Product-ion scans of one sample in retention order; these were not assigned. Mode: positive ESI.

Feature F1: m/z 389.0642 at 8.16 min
116.968, int 30;
134.978, int 4;
152.988, int 3;
195.036, int 100;
371.053, int 22;
389.063, int 7

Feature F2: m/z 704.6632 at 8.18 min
59.063, int 23;
262.254, int 1;
419.258, int 1;
532.739, int 1;
610.582, int 1;
628.595, int 2;
628.616, int 1;
646.594, int 1;
646.613, int 1;
702.378, int 1;
704.663, int 100

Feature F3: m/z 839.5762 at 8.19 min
116.970, int 5;
184.068, int 9;
195.036, int 100;
626.984, int 12;
645.542, int 12;
645.582, int 36;
645.617, int 63;
653.545, int 16;
654.517, int 25;
654.547, int 65;
654.627, int 16;
656.609, int 23;
774.546, int 9;
779.607, int 4;
780.601, int 89;
780.637, int 4;
780.661, int 9

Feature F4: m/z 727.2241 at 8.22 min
59.062, int 20;
155.105, int 7;
195.035, int 28;
196.126, int 2;
453.352, int 13;
453.360, int 38;
467.382, int 18;
537.473, int 16;
551.511, int 5;
727.226, int 100

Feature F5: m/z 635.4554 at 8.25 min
104.991, int 3;
553.460, int 100;
575.443, int 35

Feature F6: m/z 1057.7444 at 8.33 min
184.073, int 5;
885.668, int 7;
1009.660, int 11;
1046.754, int 100;
1047.754, int 3;
1048.767, int 3;
1049.765, int 2;
1057.744, int 11

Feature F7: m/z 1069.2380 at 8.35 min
863.691, int 8;
885.670, int 100;
886.675, int 15;
1009.659, int 99;
1010.666, int 20;
1069.239, int 26

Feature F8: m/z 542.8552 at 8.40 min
367.194, int 100;
507.337, int 3;
507.512, int 2;
525.510, int 4;
535.379, int 32;
542.854, int 58

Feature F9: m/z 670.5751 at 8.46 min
59.063, int 3;
147.113, int 3;
213.167, int 2;
268.294, int 9;
313.268, int 2;
341.297, int 2;
385.272, int 100;
653.542, int 15

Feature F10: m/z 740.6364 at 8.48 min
439.343, int 7;
453.364, int 2;
465.885, int 1;
467.372, int 59;
495.417, int 4;
551.506, int 26;
565.501, int 3;
565.529, int 2;
599.521, int 2;
625.512, int 5;
625.543, int 2;
680.539, int 1;
704.557, int 3;
723.443, int 1;
738.300, int 4;
740.634, int 100

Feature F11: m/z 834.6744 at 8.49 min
59.063, int 2;
184.073, int 13;
207.033, int 1;
207.999, int 1;
355.068, int 1;
357.078, int 1;
371.059, int 1;
640.564, int 1;
649.491, int 1;
649.517, int 3;
670.599, int 4;
670.633, int 1;
747.500, int 1;
772.510, int 1;
774.585, int 3;
776.603, int 1;
831.896, int 1;
832.016, int 1;
834.682, int 100

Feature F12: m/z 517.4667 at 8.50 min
69.071, int 1;
104.995, int 1;
123.117, int 11;
123.135, int 2;
195.041, int 2;
326.978, int 3;
413.178, int 2;
444.386, int 4;
480.928, int 13;
515.821, int 1;
517.471, int 100

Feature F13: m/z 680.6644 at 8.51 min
59.063, int 16;
264.269, int 1;
381.299, int 1;
439.197, int 1;
495.263, int 4;
551.324, int 5;
604.598, int 4;
607.389, int 7;
622.617, int 1;
662.641, int 2;
663.449, int 19;
678.480, int 1;
680.664, int 100

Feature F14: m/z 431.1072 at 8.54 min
116.967, int 19;
134.979, int 6;
195.035, int 73;
237.083, int 100;
344.966, int 3;
413.097, int 3;
413.377, int 2

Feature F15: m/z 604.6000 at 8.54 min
59.063, int 5;
252.269, int 11;
264.270, int 57;
282.279, int 5;
292.308, int 6;
411.054, int 7;
507.415, int 3;
604.596, int 100

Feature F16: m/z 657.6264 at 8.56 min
59.063, int 4;
123.116, int 2;
282.276, int 2;
310.053, int 2;
421.239, int 3;
448.999, int 4;
575.519, int 5;
584.535, int 10;
592.365, int 3;
592.389, int 1;
640.449, int 6;
657.626, int 100

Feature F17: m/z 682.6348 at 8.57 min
59.063, int 35;
59.078, int 9;
60.067, int 24;
408.315, int 14;
496.265, int 15;
497.267, int 17;
497.286, int 31;
552.341, int 16;
553.329, int 24;
609.390, int 8;
665.448, int 70;
665.475, int 56;
682.632, int 100

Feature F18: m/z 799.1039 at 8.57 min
217.018, int 58;
411.046, int 100;
587.056, int 4;
605.071, int 27;
635.595, int 5;
799.105, int 15

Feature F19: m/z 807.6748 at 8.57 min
59.062, int 6;
184.074, int 5;
185.078, int 1;
443.032, int 1;
645.536, int 9;
744.453, int 2;
745.466, int 5;
807.682, int 100

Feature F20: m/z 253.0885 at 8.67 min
59.063, int 41;
88.937, int 3;
114.952, int 2;
116.968, int 74;
134.979, int 6;
152.990, int 3;
195.036, int 100;
253.088, int 12

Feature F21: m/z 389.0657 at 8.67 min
116.968, int 29;
134.978, int 4;
195.036, int 100;
371.054, int 17;
389.064, int 6

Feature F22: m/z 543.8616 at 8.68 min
184.072, int 2;
367.195, int 100;
367.218, int 3;
401.272, int 4;
537.394, int 14;
543.858, int 66

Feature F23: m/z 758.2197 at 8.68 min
147.067, int 1;
149.044, int 1;
207.032, int 1;
221.084, int 3;
225.041, int 1;
239.086, int 1;
267.000, int 1;
281.052, int 11;
295.100, int 1;
299.061, int 3;
326.963, int 1;
341.018, int 5;
355.069, int 5;
359.027, int 1;
415.036, int 6;
429.089, int 7;
445.114, int 1;
475.001, int 1;
503.106, int 11;
741.210, int 1;
755.775, int 1;
755.793, int 1;
758.220, int 100

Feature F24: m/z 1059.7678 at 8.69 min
184.075, int 5;
887.672, int 2;
887.698, int 3;
1000.768, int 8;
1001.772, int 100;
1011.675, int 4;
1011.704, int 2;
1022.750, int 2;
1048.771, int 34;
1048.826, int 3;
1049.803, int 3;
1059.761, int 33

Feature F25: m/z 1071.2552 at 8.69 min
865.694, int 4;
865.725, int 3;
887.680, int 100;
888.695, int 11;
1011.676, int 87;
1012.671, int 11;
1048.769, int 8;
1049.770, int 12;
1050.787, int 4;
1067.305, int 3;
1071.255, int 15

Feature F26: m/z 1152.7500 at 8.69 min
887.689, int 8;
1011.676, int 11;
1070.755, int 79;
1071.736, int 3;
1072.748, int 2;
1092.730, int 3;
1096.772, int 2;
1152.750, int 100

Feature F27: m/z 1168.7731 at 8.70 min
184.073, int 4;
974.756, int 100;
1070.758, int 12;
1071.747, int 2;
1086.732, int 6;
1096.778, int 7;
1097.730, int 2;
1097.794, int 6;
1098.790, int 2;
1110.752, int 5;
1110.792, int 28;
1137.747, int 6;
1146.779, int 3;
1155.711, int 3;
1168.788, int 44

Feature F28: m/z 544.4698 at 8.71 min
75.930, int 4;
159.080, int 25;
201.091, int 49;
257.153, int 6;
367.198, int 100;
368.202, int 49;
471.368, int 4;
471.393, int 23;
509.348, int 2;
527.447, int 50;
535.883, int 18;
537.393, int 36;
538.387, int 8;
538.399, int 26

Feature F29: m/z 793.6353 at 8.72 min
59.064, int 18;
184.086, int 4;
217.021, int 2;
492.351, int 3;
494.411, int 3;
651.522, int 4;
652.534, int 100;
734.565, int 10;
735.556, int 30;
735.598, int 12;
776.633, int 8

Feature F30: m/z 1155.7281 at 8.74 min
680.408, int 1;
760.521, int 1;
761.531, int 3;
887.691, int 1;
913.698, int 2;
913.734, int 1;
914.697, int 2;
914.716, int 1;
1011.683, int 2;
1037.665, int 3;
1037.705, int 4;
1038.674, int 2;
1038.705, int 1;
1070.765, int 22;
1073.744, int 2;
1073.778, int 1;
1073.800, int 1;
1096.710, int 1;
1096.769, int 10;
1097.771, int 18;
1098.782, int 1;
1111.741, int 6;
1155.733, int 100

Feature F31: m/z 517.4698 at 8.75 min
57.073, int 1;
81.073, int 1;
123.119, int 6;
195.038, int 1;
217.017, int 2;
444.387, int 3;
480.923, int 4;
517.472, int 100

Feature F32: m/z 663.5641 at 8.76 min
59.062, int 17;
495.274, int 10;
551.325, int 48;
581.487, int 8;
607.388, int 44;
663.573, int 100

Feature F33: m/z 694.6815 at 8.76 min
59.062, int 6;
407.251, int 2;
579.533, int 100;
618.622, int 3;
676.654, int 8;
694.684, int 45

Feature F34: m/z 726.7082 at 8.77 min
59.062, int 100;
59.075, int 13;
195.035, int 24;
443.238, int 26;
453.352, int 65;
532.506, int 7;
551.479, int 29;
579.529, int 22;
668.575, int 8;
668.620, int 58;
668.657, int 95;
685.439, int 83;
691.562, int 24;
709.584, int 41

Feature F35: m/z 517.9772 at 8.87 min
81.071, int 2;
123.117, int 9;
480.928, int 3;
481.431, int 3;
516.311, int 1;
517.973, int 100

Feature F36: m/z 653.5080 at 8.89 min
59.061, int 4;
59.068, int 1;
217.012, int 1;
221.149, int 2;
235.164, int 2;
243.130, int 4;
291.242, int 5;
305.248, int 3;
348.300, int 17;
433.360, int 8;
433.377, int 6;
511.367, int 10;
511.395, int 7;
513.403, int 2;
515.393, int 5;
553.415, int 4;
569.457, int 49;
593.370, int 6;
653.510, int 100

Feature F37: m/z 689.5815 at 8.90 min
59.063, int 21;
217.020, int 1;
239.006, int 2;
259.067, int 5;
281.042, int 1;
429.407, int 1;
467.209, int 1;
495.225, int 1;
629.244, int 1;
629.267, int 3;
629.538, int 1;
655.269, int 1;
689.577, int 100

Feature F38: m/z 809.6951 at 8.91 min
59.063, int 3;
184.072, int 2;
217.014, int 1;
310.314, int 2;
518.484, int 2;
521.453, int 1;
536.439, int 2;
538.451, int 1;
550.474, int 2;
578.518, int 2;
615.564, int 2;
624.532, int 1;
647.548, int 17;
703.536, int 1;
711.620, int 3;
722.453, int 1;
722.476, int 1;
727.456, int 1;
727.492, int 1;
736.630, int 1;
747.439, int 1;
749.485, int 5;
749.547, int 1;
774.624, int 2;
779.340, int 1;
792.674, int 9;
809.693, int 100

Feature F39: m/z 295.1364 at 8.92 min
116.968, int 53;
134.978, int 8;
152.990, int 2;
195.036, int 90;
237.083, int 100;
295.135, int 4

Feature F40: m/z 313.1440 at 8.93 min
59.063, int 3;
62.983, int 5;
91.055, int 86;
104.993, int 3;
105.029, int 14;
121.033, int 2;
128.956, int 6;
144.978, int 2;
144.992, int 2;
149.022, int 100;
173.101, int 2;
187.035, int 4;
205.087, int 27;
221.116, int 2;
226.989, int 29;
252.995, int 3;
269.035, int 16;
313.141, int 38

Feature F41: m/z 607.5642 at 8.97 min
95.083, int 1;
217.019, int 15;
413.259, int 14;
413.274, int 23;
530.486, int 19;
607.568, int 100

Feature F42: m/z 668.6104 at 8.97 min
59.064, int 4;
311.291, int 5;
313.276, int 14;
339.285, int 25;
341.307, int 6;
367.315, int 3;
369.338, int 34;
395.357, int 8;
397.367, int 22;
633.546, int 10;
633.579, int 100;
650.632, int 10;
668.614, int 48

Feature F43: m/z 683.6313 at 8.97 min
59.063, int 73;
237.080, int 5;
269.270, int 5;
286.271, int 21;
384.348, int 12;
409.314, int 6;
409.333, int 13;
410.324, int 41;
410.339, int 24;
411.343, int 9;
489.312, int 28;
550.480, int 7;
578.517, int 22;
578.531, int 8;
647.661, int 16;
665.644, int 100;
665.676, int 68

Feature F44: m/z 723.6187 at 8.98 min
59.062, int 20;
180.996, int 8;
495.267, int 7;
548.465, int 11;
608.566, int 11;
625.553, int 27;
706.479, int 6;
706.503, int 63;
706.533, int 27;
706.733, int 16;
723.626, int 100

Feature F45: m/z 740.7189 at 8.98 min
59.062, int 6;
182.993, int 1;
311.291, int 1;
313.275, int 1;
467.364, int 7;
467.392, int 3;
509.462, int 1;
537.489, int 5;
546.498, int 1;
546.530, int 1;
625.518, int 8;
680.416, int 2;
681.497, int 1;
682.602, int 2;
682.625, int 9;
682.649, int 16;
704.687, int 8;
723.488, int 5;
723.574, int 3;
740.712, int 100

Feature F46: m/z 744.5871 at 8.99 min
59.059, int 4;
81.074, int 2;
95.084, int 12;
121.101, int 8;
135.119, int 5;
177.110, int 13;
177.159, int 10;
184.071, int 11;
197.078, int 48;
201.168, int 4;
209.100, int 4;
217.192, int 15;
233.120, int 4;
421.267, int 15;
518.967, int 6;
603.524, int 49;
629.543, int 100;
629.581, int 19;
646.484, int 45;
684.390, int 46;
709.623, int 54;
727.543, int 23;
727.553, int 29;
727.584, int 34

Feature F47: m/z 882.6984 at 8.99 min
59.063, int 5;
59.077, int 2;
195.033, int 1;
582.381, int 1;
591.495, int 2;
687.699, int 2;
688.596, int 1;
688.650, int 1;
688.688, int 14;
697.500, int 5;
697.527, int 20;
795.492, int 2;
824.633, int 3;
824.674, int 3;
882.705, int 100

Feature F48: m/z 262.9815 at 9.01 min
82.997, int 8;
101.008, int 3;
104.992, int 50;
116.974, int 24;
159.010, int 11;
195.035, int 53;
262.978, int 100

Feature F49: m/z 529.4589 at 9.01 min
57.072, int 1;
59.063, int 1;
147.041, int 1;
149.058, int 1;
153.160, int 1;
161.095, int 3;
165.055, int 4;
203.104, int 2;
203.144, int 1;
217.017, int 4;
217.160, int 1;
219.173, int 10;
221.119, int 3;
235.167, int 10;
259.170, int 7;
277.178, int 2;
335.129, int 7;
335.215, int 1;
417.329, int 4;
417.347, int 1;
473.391, int 1;
473.401, int 2;
487.446, int 15;
527.771, int 1;
529.463, int 100

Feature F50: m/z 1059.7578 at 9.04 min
59.062, int 1;
184.072, int 1;
217.014, int 2;
518.310, int 1;
602.403, int 1;
651.528, int 1;
652.529, int 4;
652.564, int 1;
671.631, int 3;
671.662, int 1;
775.507, int 1;
865.659, int 4;
865.746, int 3;
986.840, int 1;
990.757, int 2;
999.505, int 1;
999.768, int 1;
1001.742, int 1;
1002.733, int 2;
1002.792, int 14;
1002.845, int 2;
1059.769, int 100

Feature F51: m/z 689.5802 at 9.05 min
59.062, int 11;
62.982, int 1;
123.115, int 1;
217.121, int 1;
259.066, int 5;
348.308, int 3;
495.152, int 7;
511.374, int 5;
511.392, int 2;
565.234, int 2;
629.308, int 4;
653.534, int 2;
654.465, int 2;
689.574, int 100

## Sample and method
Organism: Mus musculus
Genotype: db/m control
Health: control
Material: Retina
Method: positive ion mode
Project: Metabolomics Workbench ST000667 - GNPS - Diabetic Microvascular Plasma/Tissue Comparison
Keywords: Metabolomics Workbench, ST000667, MS analysis
Accession: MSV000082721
